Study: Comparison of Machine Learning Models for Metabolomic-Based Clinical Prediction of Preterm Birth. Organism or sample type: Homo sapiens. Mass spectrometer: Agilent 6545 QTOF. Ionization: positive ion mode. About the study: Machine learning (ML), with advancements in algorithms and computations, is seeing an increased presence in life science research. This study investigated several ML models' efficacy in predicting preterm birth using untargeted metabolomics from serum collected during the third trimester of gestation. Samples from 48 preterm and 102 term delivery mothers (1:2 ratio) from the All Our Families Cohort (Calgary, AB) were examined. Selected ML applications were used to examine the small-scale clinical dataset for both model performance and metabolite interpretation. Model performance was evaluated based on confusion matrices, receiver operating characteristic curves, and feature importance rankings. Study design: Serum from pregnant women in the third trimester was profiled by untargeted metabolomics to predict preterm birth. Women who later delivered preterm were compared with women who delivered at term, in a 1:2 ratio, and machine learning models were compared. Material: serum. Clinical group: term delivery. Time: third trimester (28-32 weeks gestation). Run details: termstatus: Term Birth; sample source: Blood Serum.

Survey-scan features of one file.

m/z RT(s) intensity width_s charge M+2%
197.079 231 2.6e3 9 - -
169.134 231 2.1e3 3 - -
182.035 231 1.6e3 4 - -
160.052 231 1.6e3 4 - -
501.267 231 1.3e3 17 1 -
240.121 231 8.7e2 4 - -
294.133 231 8.1e2 5 - -
290.157 231 6.0e2 4 - -
461.274 231 5.2e2 18 - -
184.031 231 5.0e2 3 - -
246.170 231 3.6e3 3 - -
247.144 231 3.2e3 3 1 -
505.301 231 3.2e3 10 - -
529.293 231 2.8e3 9 - -
269.127 231 1.6e3 3 - -
361.173 231 1.3e3 3 - -
188.070 231 1.2e3 4 - -
111.080 231 9.2e2 7 - -
575.303 231 8.1e2 5 - -
269.099 231 5.8e2 5 - -
217.106 231 4.9e2 4 - -
125.986 231 7.9e2 76 - -
97.065 231 5.7e2 8 - -
490.251 232 1.5e3 4 1 -
484.260 232 1.1e3 14 - -
307.128 232 5.7e2 7 - -
287.139 232 5.2e2 6 - -
556.309 232 1.4e3 9 - -
295.078 232 9.2e2 4 - -
506.304 232 8.3e2 10 - -
360.188 232 7.2e2 18 - -
408.248 232 7.1e2 15 - -
247.173 232 5.2e2 4 - -
270.131 232 5.0e2 5 - -
168.019 232 4.8e2 2 - -
524.283 232 1.5e3 3 1 -
281.134 232 5.4e2 16 - -
180.100 233 1.7e3 8 - -
375.057 233 5.8e2 3 - -
115.076 233 5.3e2 6 - -
193.047 233 3.6e3 5 1 -
171.065 233 1.6e3 4 - -
299.146 233 1.4e3 6 - -
195.063 233 5.8e2 9 - -
138.091 234 2.2e3 3 - -
224.164 234 1.4e3 4 - -
250.084 234 1.4e3 6 - -
446.227 234 1.1e3 14 - -
191.044 234 6.4e2 2 - -
256.024 234 5.6e2 4 - -
242.175 234 3.7e3 4 1 -
273.065 234 6.2e2 4 - -
104.536 234 1.1e3 4 - -
129.091 234 6.6e2 3 - -
196.096 234 6.0e2 6 - -
123.092 234 5.5e2 4 - -
215.028 234 5.1e2 5 - -
181.084 235 3.4e3 8 - -
330.178 235 2.3e3 3 1 -
151.074 235 7.9e2 3 - -
134.547 235 7.5e2 6 - -
152.107 235 5.6e2 5 - -
433.207 235 4.7e2 4 - -
208.095 235 1.5e3 3 - -
211.144 235 8.1e2 6 - -
194.079 235 7.0e2 5 - -
130.046 235 5.5e2 4 - -
179.128 235 1.3e3 3 - -
240.159 235 5.4e2 4 - -
530.299 235 5.3e2 15 - -
144.102 236 2.7e3 4 - -
125.107 236 1.4e3 3 - -
191.030 236 6.0e2 3 - -
437.224 236 5.9e2 4 - -
258.206 236 5.8e2 4 - -
147.042 236 2.4e3 4 - -
214.007 236 2.1e3 4 - -
338.193 236 1.2e3 4 - -
405.218 236 9.7e2 8 - -
213.073 236 8.8e2 4 - -
352.222 236 7.7e2 3 - -
480.253 236 4.9e2 5 - -
445.230 236 3.3e3 5 - -
289.125 236 2.9e3 4 - -
521.296 236 1.5e3 6 - -
88.039 236 9.7e2 3 - -
650.312 236 8.5e2 3 1 -
323.112 236 5.8e2 3 - -
479.253 236 4.7e2 7 - -
122.097 237 3.3e3 5 - -
194.117 237 3.3e3 4 1 -
245.127 237 2.9e3 2 1 -
247.078 237 1.3e3 4 - -
303.131 237 1.0e3 4 - -
386.154 237 6.7e2 4 - -
280.123 237 6.7e2 7 - -
223.144 237 5.2e2 4 - -
265.154 237 3.6e3 3 1 -
176.068 237 2.6e3 4 - -
123.081 237 2.1e3 4 - -
